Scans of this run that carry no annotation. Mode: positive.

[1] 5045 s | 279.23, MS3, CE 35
261.131, 100 | 243.172, 44 | 221.170, 41 | 183.104, 39 |
169.009, 37 | 237.235, 21 | 203.159, 17 | 159.168, 15 |
149.194, 14 | 122.938, 13 | 165.322, 11 | 135.074, 11 |
201.244, 11 | 215.253, 10 | 251.272, 10 | 94.955, 8 |
137.130, 7 | 97.244, 7 | 261.782, 5 | 223.441, 5 |
167.148, 5 | 105.061, 5 | 219.147, 5 | 147.051, 5 |
248.872, 5 | 179.267, 5 | 175.178, 4 | 195.450, 4

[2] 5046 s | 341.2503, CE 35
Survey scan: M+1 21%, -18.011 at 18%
323.311, 100 | 247.232, 7 | 217.172, 6 | 165.139, 2 |
245.198, 2 | 187.110, 2 | 295.319, 2

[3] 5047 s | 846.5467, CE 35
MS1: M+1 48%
828.479, 100 | 829.538, 60 | 810.516, 48 | 728.364, 45 |
688.428, 43 | 811.498, 35 | 729.437, 24 | 689.475, 18 |
792.508, 10 | 793.421, 8 | 708.781, 5 | 816.910, 4 |
830.552, 3 | 599.771, 3 | 675.566, 3 | 785.107, 3 |
794.467, 3 | 686.038, 2

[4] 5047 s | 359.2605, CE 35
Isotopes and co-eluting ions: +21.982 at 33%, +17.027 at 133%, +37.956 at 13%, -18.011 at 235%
341.332, 100 | 251.257, 17 | 121.152, 3 | 299.235, 3 |
327.965, 3 | 265.213, 3 | 313.147, 2

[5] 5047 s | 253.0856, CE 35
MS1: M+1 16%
235.172, 100 | 151.035, 91 | 197.024, 43 | 225.142, 32 |
211.078, 32 | 195.132, 25 | 154.935, 16 | 238.067, 14 |
128.978, 8 | 232.152, 8 | 216.156, 7 | 146.990, 7 |
212.007, 7 | 156.966, 6 | 171.036, 6 | 152.002, 6 |
208.887, 5 | 134.944, 5 | 169.110, 5 | 222.796, 5 |
77.906, 4 | 184.974, 4 | 167.049, 3 | 182.871, 3 |
110.918, 3 | 165.057, 2 | 118.908, 2 | 160.918, 2

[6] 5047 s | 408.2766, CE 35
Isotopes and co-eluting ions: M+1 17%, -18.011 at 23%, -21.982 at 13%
341.366, 100 | 390.154, 37 | 323.362, 36 | 280.219, 33 |
212.894, 23 | 334.307, 21 | 273.082, 14 | 253.118, 13 |
265.293, 8 | 362.311, 8 | 355.307, 8 | 310.277, 7 |
358.826, 7 | 197.235, 7 | 357.198, 6 | 186.968, 6 |
390.863, 6 | 337.217, 5 | 201.167, 4 | 143.063, 3

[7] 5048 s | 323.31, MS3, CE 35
305.269, 100 | 245.223, 30 | 247.333, 28 | 169.102, 20 |
183.076, 18 | 277.226, 12 | 287.288, 11 | 295.349, 11 |
205.018, 10 | 239.121, 9 | 281.156, 9 | 226.853, 8 |
143.089, 8 | 229.042, 7 | 171.099, 7 | 197.247, 7 |
149.149, 7 | 118.820, 6 | 155.114, 6 | 265.319, 6 |
211.168, 6 | 151.011, 6 | 296.422, 6 | 255.167, 5 |
303.396, 5 | 131.001, 5 | 291.312, 5 | 136.977, 5

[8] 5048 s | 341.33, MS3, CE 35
323.309, 100 | 251.346, 93 | 233.317, 39 | 297.760, 22 |
285.231, 13 | 247.263, 12 | 173.317, 12 | 133.028, 11 |
271.064, 11 | 211.337, 9 | 169.143, 9 | 109.086, 8 |
299.362, 7 | 212.969, 7 | 267.323, 7 | 134.942, 6 |
281.229, 6 | 249.325, 6 | 146.095, 6 | 158.982, 4 |
175.173, 4 | 121.034, 3

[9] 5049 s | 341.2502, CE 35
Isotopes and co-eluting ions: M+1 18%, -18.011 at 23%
323.278, 100 | 217.108, 6 | 135.125, 3 | 231.089, 3 |
305.328, 3 | 149.131, 3 | 245.212, 3 | 121.030, 2

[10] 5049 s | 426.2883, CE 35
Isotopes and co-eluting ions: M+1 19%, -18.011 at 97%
408.014, 100 | 408.733, 39 | 247.167, 15 | 281.154, 13 |
265.259, 11 | 410.307, 11 | 411.114, 8 | 320.271, 7 |
339.111, 6 | 342.263, 6 | 137.047, 5 | 239.063, 5 |
294.359, 4 | 304.989, 4 | 313.844, 4 | 303.144, 3 |
354.026, 3 | 366.282, 3 | 390.445, 2

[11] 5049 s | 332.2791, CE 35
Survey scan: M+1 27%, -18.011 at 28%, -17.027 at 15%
315.051, 100 | 314.146, 41 | 279.290, 37 | 300.861, 33 |
211.133, 28 | 206.784, 20 | 240.282, 17 | 122.836, 16 |
227.103, 16 | 296.137, 14 | 294.298, 12 | 151.027, 11 |
173.182, 11 | 223.082, 11 | 107.069, 10 | 302.994, 10 |
290.344, 10 | 282.177, 9 | 221.055, 8 | 257.172, 7 |
261.123, 7 | 189.147, 7 | 282.963, 7 | 126.975, 5 |
264.817, 4 | 237.211, 3

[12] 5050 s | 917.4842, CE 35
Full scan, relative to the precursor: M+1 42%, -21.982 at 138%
857.711, 100 | 858.583, 33 | 443.176, 20 | 797.679, 13 |
898.468, 7 | 696.590, 7 | 695.720, 6 | 547.253, 6 |
755.164, 4 | 888.638, 3 | 798.576, 3 | 400.965, 2 |
461.362, 2 | 323.173, 2 | 713.739, 2 | 875.756, 2

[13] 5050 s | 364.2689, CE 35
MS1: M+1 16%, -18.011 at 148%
346.096, 100 | 328.727, 59 | 346.866, 34 | 336.369, 30 |
259.241, 23 | 119.026, 23 | 232.240, 23 | 203.133, 22 |
297.301, 21 | 333.184, 20 | 215.123, 20 | 128.053, 18 |
318.397, 18 | 169.000, 17 | 354.962, 16 | 237.080, 15 |
222.987, 14 | 131.003, 14 | 292.842, 14 | 348.275, 12 |
294.141, 11 | 171.009, 10 | 125.153, 9 | 109.084, 9 |
319.396, 9 | 330.101, 9 | 315.220, 9 | 219.186, 8

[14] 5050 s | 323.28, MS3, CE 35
305.308, 100 | 247.123, 47 | 183.059, 40 | 287.310, 19 |
263.164, 17 | 157.134, 14 | 169.033, 12 | 245.325, 11 |
281.258, 11 | 196.889, 9 | 295.219, 9 | 189.474, 8 |
151.037, 7 | 239.199, 7 | 104.923, 6 | 147.200, 6 |
277.141, 6 | 255.179, 5 | 155.139, 5 | 161.404, 5 |
121.052, 5 | 267.129, 5 | 193.074, 5 | 302.877, 5 |
205.369, 4 | 225.095, 4 | 177.372, 4 | 211.018, 4

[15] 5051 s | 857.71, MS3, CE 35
797.608, 100 | 695.504, 17 | 798.453, 13 | 383.178, 12 |
827.393, 10 | 755.821, 8 | 401.407, 6 | 281.050, 6 |
799.072, 4 | 696.570, 3 | 713.659, 2 | 756.802, 2 |
737.668, 2

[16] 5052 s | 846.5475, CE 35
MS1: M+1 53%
828.497, 100 | 810.459, 78 | 688.534, 71 | 728.462, 71 |
792.531, 19 | 827.648, 6 | 771.314, 3 | 690.426, 3

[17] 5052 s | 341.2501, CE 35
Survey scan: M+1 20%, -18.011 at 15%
323.350, 100 | 247.213, 6 | 217.172, 6 | 245.196, 4 |
135.094, 3 | 231.189, 3 | 120.985, 3 | 299.279, 3 |
305.380, 3

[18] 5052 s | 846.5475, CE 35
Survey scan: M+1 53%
829.592, 100 | 830.690, 58 | 794.558, 43 | 689.432, 42 |
730.508, 31 | 812.580, 27 | 811.448, 23 | 729.428, 22 |
793.406, 18 | 703.658, 15 | 688.387, 14 | 690.746, 14 |
420.190, 12 | 383.455, 7 | 782.723, 6

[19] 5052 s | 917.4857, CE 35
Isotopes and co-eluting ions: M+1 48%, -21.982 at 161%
857.575, 100 | 858.549, 17 | 443.168, 17 | 797.656, 16 |
695.513, 8 | 755.613, 7 | 383.212, 5 | 461.315, 4 |
615.025, 3 | 704.070, 3 | 873.890, 2 | 444.044, 2 |
798.587, 2 | 401.168, 2 | 462.060, 2 | 323.214, 2

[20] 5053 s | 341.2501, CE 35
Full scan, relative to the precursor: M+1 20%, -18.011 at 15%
325.223, 100 | 307.210, 8

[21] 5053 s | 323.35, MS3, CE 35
305.176, 100 | 183.088, 57 | 247.169, 47 | 197.099, 43 |
276.924, 36 | 169.236, 25 | 167.039, 20 | 171.144, 15 |
210.945, 14 | 199.154, 13 | 121.105, 13 | 227.191, 12 |
149.033, 12 | 245.456, 11 | 253.138, 11 | 295.282, 10 |
118.945, 9 | 142.769, 8 | 184.783, 8 | 297.065, 7 |
151.035, 6 | 177.287, 6 | 205.353, 5 | 133.017, 5 |
110.989, 5 | 129.072, 5 | 264.669, 4 | 144.980, 3

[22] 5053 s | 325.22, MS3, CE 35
307.313, 100 | 247.179, 15 | 249.433, 7 | 171.041, 7 |
289.099, 5 | 184.973, 4 | 195.283, 3 | 120.803, 3 |
130.945, 2 | 158.945, 2 | 279.030, 2 | 297.397, 2

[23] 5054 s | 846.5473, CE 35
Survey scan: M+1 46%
828.421, 100 | 810.454, 55 | 688.390, 45 | 728.552, 25 |
792.540, 3 | 727.549, 3

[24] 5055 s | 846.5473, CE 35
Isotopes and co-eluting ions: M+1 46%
830.406, 100 | 811.691, 63 | 622.555, 52 | 732.839, 44 |
282.965, 28 | 690.769, 28 | 829.496, 19 | 518.588, 14 |
689.558, 14 | 730.693, 11 | 729.624, 11 | 794.872, 9 |
550.002, 8

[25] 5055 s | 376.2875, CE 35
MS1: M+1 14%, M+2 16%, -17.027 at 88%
341.218, 100 | 359.049, 47 | 358.196, 42 | 309.194, 19 |
323.298, 12 | 345.149, 8 | 327.132, 8 | 249.270, 7 |
209.236, 7 | 273.095, 5 | 301.298, 4 | 202.940, 3 |
318.372, 3 | 267.053, 3 | 193.074, 2 | 225.258, 2

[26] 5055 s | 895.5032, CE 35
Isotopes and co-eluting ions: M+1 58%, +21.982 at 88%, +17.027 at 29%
696.580, 100 | 814.885, 87 | 457.355, 85 | 859.320, 82 |
611.233, 77 | 752.503, 76 | 581.306, 63 | 495.337, 48 |
773.245, 45 | 877.779, 39 | 662.695, 28

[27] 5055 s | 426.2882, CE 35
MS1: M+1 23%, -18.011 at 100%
408.357, 100 | 407.746, 54 | 409.166, 50 | 389.988, 36 |
343.365, 25 | 340.260, 19 | 307.947, 18 | 379.856, 17 |
411.309, 14 | 417.268, 13 | 181.175, 13 | 224.976, 13 |
366.828, 12 | 392.240, 9 | 417.949, 8 | 418.887, 8 |
263.147, 8 | 371.273, 8 | 175.861, 7 | 275.044, 7 |
261.322, 6 | 357.140, 5 | 385.227, 5 | 200.083, 5 |
336.256, 4 | 379.053, 4 | 324.027, 3

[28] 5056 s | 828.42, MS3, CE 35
810.523, 100 | 688.627, 14 | 792.729, 10 | 728.572, 8

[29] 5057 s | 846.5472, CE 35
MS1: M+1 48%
828.416, 100 | 688.472, 66 | 810.482, 65 | 728.555, 49 |
792.607, 16 | 727.784, 5 | 791.997, 3 | 815.916, 2

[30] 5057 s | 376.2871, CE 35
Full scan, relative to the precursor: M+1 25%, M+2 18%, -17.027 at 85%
341.261, 100 | 358.349, 38 | 359.099, 38 | 334.707, 13 |
267.026, 10 | 359.785, 9 | 264.299, 8 | 367.949, 8 |
293.017, 8 | 115.030, 7 | 249.091, 7 | 356.320, 6 |
327.185, 6 | 289.174, 5 | 229.263, 5 | 238.768, 4 |
313.386, 4 | 296.248, 4 | 145.122, 4 | 329.813, 3 |
298.214, 3 | 255.290, 3 | 195.005, 3 | 257.186, 3 |
345.144, 3 | 199.014, 2 | 240.974, 2 | 205.094, 2

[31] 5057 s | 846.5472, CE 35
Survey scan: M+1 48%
829.550, 100 | 830.572, 60 | 812.615, 47 | 729.200, 36 |
811.577, 33 | 730.622, 24 | 689.296, 19 | 731.492, 19 |
613.361, 18 | 690.381, 17 | 831.266, 16 | 732.401, 9 |
791.196, 7 | 441.286, 7 | 743.474, 5 | 639.351, 5 |
727.717, 4 | 729.876, 4 | 683.639, 4 | 651.803, 4 |
544.447, 3 | 794.431, 3 | 500.718, 3 | 793.343, 2 |
692.375, 2

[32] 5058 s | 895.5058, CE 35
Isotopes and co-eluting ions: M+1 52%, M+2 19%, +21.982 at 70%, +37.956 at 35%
733.470, 100 | 629.015, 90 | 876.339, 78 | 609.933, 49 |
409.085, 36 | 682.452, 31

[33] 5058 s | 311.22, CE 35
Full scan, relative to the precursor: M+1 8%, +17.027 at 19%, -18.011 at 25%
293.224, 100 | 275.235, 10 | 253.121, 8 | 142.813, 5 |
204.832, 4 | 301.800, 4 | 267.221, 4 | 265.155, 3 |
133.101, 2

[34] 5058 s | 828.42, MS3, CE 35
810.587, 100 | 688.361, 15 | 809.493, 9 | 534.785, 6 |
763.865, 4

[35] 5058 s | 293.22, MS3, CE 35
275.254, 100 | 235.182, 33 | 251.153, 29 | 197.125, 26 |
208.994, 20 | 179.201, 20 | 139.073, 18 | 123.093, 16 |
152.829, 15 | 257.038, 12 | 92.770, 10 | 211.292, 10 |
148.992, 9 | 127.055, 8 | 110.636, 8 | 223.202, 7 |
187.229, 7 | 140.970, 7 | 265.557, 7 | 216.987, 7 |
233.047, 7 | 137.097, 5 | 177.035, 5 | 164.985, 5 |
157.156, 4 | 193.358, 4 | 205.290, 3 | 249.001, 3

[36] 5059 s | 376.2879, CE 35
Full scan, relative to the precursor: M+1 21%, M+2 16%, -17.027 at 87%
359.008, 100 | 341.348, 72 | 345.116, 16 | 255.180, 12 |
358.219, 10 | 305.271, 10 | 295.077, 9 | 265.119, 8 |
223.272, 5 | 219.047, 5

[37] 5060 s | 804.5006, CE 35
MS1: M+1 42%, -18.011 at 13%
786.521, 100 | 668.585, 71 | 654.399, 52 | 586.226, 48 |
750.622, 43 | 768.521, 31 | 785.726, 22 | 787.496, 22 |
686.547, 20 | 672.353, 19 | 627.421, 19 | 628.560, 19 |
670.177, 17 | 645.520, 14 | 529.629, 13 | 710.356, 8 |
609.538, 7 | 473.204, 6 | 467.439, 5 | 663.196, 5 |
681.152, 4 | 700.857, 4 | 568.364, 4 | 374.668, 4 |
448.184, 3 | 546.464, 3 | 545.534, 3 | 531.298, 3

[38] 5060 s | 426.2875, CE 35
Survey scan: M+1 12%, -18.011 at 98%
408.157, 100 | 409.351, 40 | 368.167, 28 | 390.259, 24 |
267.093, 21 | 416.961, 16 | 339.231, 16 | 330.139, 13 |
313.850, 11 | 312.002, 11 | 287.284, 10 | 326.309, 9 |
411.184, 9 | 228.026, 9 | 231.996, 8 | 342.290, 7 |
296.002, 6 | 382.450, 6 | 195.112, 5 | 372.982, 5 |
340.224, 5 | 262.046, 4 | 129.913, 4 | 234.048, 3 |
196.113, 3 | 303.156, 3 | 390.917, 3

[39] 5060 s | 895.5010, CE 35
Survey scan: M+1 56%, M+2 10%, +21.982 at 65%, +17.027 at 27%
607.043, 100 | 694.214, 92 | 629.885, 83 | 852.940, 68 |
877.318, 68 | 743.344, 58 | 797.732, 55 | 876.589, 48 |
733.732, 45 | 858.572, 41 | 328.968, 33 | 554.328, 31 |
634.900, 26 | 312.150, 23 | 700.535, 20

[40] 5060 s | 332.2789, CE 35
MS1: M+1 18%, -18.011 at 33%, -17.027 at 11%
314.178, 100 | 315.167, 95 | 231.217, 55 | 300.855, 44 |
122.062, 34 | 297.088, 26 | 243.727, 25 | 170.997, 25 |
209.160, 24 | 279.071, 23 | 267.150, 20 | 149.125, 14 |
160.900, 13 | 191.091, 13 | 195.921, 13 | 184.822, 13 |
290.809, 11 | 175.177, 11 | 256.060, 11 | 198.982, 9 |
227.102, 9 | 269.305, 8 | 283.192, 8 | 163.214, 8 |
205.958, 5 | 286.304, 5 | 288.098, 5 | 239.227, 5

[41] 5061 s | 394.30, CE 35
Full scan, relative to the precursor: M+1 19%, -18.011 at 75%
341.349, 100 | 376.190, 85 | 377.458, 35 | 344.292, 28 |
353.228, 24 | 323.397, 19 | 221.217, 18 | 285.257, 18 |
363.270, 17 | 369.178, 11 | 349.323, 11 | 218.984, 10 |
229.253, 10 | 350.077, 9 | 358.057, 8 | 303.069, 8 |
277.222, 8 | 171.104, 7 | 359.254, 6 | 300.242, 6 |
251.112, 5 | 264.236, 5 | 297.343, 5 | 244.972, 4 |
183.118, 4 | 327.175, 3 | 168.853, 3 | 149.933, 3

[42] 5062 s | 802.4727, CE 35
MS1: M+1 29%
786.308, 100 | 668.385, 38 | 768.529, 36 | 529.609, 33 |
672.434, 28 | 586.443, 16 | 627.482, 14 | 646.096, 9 |
563.179, 8 | 686.663, 6 | 612.523, 6 | 663.700, 5 |
545.717, 5 | 572.708, 4 | 726.930, 4 | 609.642, 4 |
654.197, 3 | 787.021, 3 | 704.535, 3 | 743.016, 3 |
388.135, 3

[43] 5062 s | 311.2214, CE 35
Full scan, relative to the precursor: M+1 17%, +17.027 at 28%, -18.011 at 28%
293.258, 100 | 275.329, 14 | 253.109, 3 | 265.276, 3 |
211.147, 3 | 225.047, 3 | 283.046, 2 | 251.294, 2 |
213.130, 2 | 181.071, 2 | 196.944, 2 | 195.220, 2

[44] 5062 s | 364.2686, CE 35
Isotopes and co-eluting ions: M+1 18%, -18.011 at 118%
346.364, 100 | 329.054, 42 | 347.171, 39 | 328.274, 25 |
355.394, 21 | 138.846, 17 | 183.014, 17 | 343.718, 16 |
118.963, 16 | 197.130, 13 | 305.320, 11 | 208.966, 11 |
297.093, 10 | 301.046, 9 | 153.109, 9 | 293.817, 8 |
198.965, 8 | 115.010, 8 | 315.160, 8 | 227.056, 7 |
236.163, 7 | 217.174, 6 | 146.942, 6 | 168.962, 6 |
260.110, 5 | 277.276, 5 | 275.324, 5 | 271.169, 5

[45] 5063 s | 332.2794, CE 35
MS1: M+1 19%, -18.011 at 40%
315.187, 100 | 137.082, 81 | 314.064, 69 | 253.200, 69 |
159.082, 64 | 243.154, 52 | 155.013, 51 | 268.898, 36 |
273.285, 34 | 235.254, 34 | 286.339, 32 | 237.245, 30 |
94.959, 28 | 283.182, 25 | 111.147, 21 | 138.970, 20 |
198.120, 20 | 176.925, 19

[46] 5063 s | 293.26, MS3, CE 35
275.186, 100 | 197.153, 25 | 235.306, 23 | 251.201, 22 |
265.108, 18 | 209.215, 16 | 249.180, 8 | 217.255, 8 |
233.225, 8 | 179.061, 7 | 210.991, 7 | 172.980, 5 |
257.235, 5 | 163.256, 5 | 185.190, 5 | 247.307, 5 |
207.199, 4 | 250.534, 4 | 195.156, 4 | 94.800, 4 |
160.806, 3 | 141.317, 3 | 192.937, 3 | 82.576, 3 |
112.818, 3 | 261.311, 2 | 187.286, 2 | 148.819, 2

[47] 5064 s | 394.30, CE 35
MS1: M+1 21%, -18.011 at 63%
341.294, 100 | 375.922, 67 | 363.284, 24 | 332.179, 23 |
359.097, 21 | 308.108, 18 | 329.177, 16 | 149.033, 15 |
357.958, 13 | 347.990, 12 | 236.818, 12 | 338.169, 11 |
313.112, 9 | 232.969, 7 | 123.072, 6 | 377.442, 6

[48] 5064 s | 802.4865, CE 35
786.450, 100 | 768.370, 52 | 668.494, 35 | 686.429, 33 |
586.388, 31 | 529.547, 19 | 750.319, 19 | 654.518, 17 |
545.437, 12 | 672.259, 11 | 645.930, 9 | 663.454, 7 |
627.104, 7 | 609.366, 7 | 650.332, 5 | 661.503, 5 |
670.174, 5 | 531.297, 4 | 628.440, 4 | 645.326, 4 |
632.410, 4 | 546.465, 4 | 646.589, 4 | 664.495, 3 |
704.621, 3 | 602.769, 3 | 567.243, 3 | 629.521, 2

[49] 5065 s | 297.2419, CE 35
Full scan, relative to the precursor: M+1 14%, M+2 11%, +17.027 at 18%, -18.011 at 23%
279.171, 100 | 239.111, 9 | 197.047, 6 | 237.119, 4 |
225.195, 4 | 261.163, 4 | 139.053, 3 | 211.215, 3 |
221.199, 2

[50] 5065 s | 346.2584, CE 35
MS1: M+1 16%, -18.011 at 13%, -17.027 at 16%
328.032, 100 | 329.069, 58 | 279.229, 51 | 310.944, 37 |
293.171, 31 | 173.069, 16 | 275.255, 15 | 252.921, 15 |
310.155, 14 | 146.977, 12 | 164.975, 10 | 179.063, 10 |
167.056, 8 | 316.250, 7 | 211.095, 7 | 155.052, 6 |
235.113, 6 | 260.149, 6 | 318.000, 6 | 209.205, 6 |
257.159, 6 | 143.054, 5 | 314.925, 5 | 171.201, 5 |
214.266, 5 | 141.143, 4 | 251.237, 4 | 239.142, 4

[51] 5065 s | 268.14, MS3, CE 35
212.040, 100 | 252.141, 6

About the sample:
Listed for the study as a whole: food metagenome, blank sample
MS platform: LTQ-FT (Thermo Fisher Scientific)
Run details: food: Tofu; organism: food metagenome
Project: Untargeted metabolome analysis of foods using LC-MS (1)
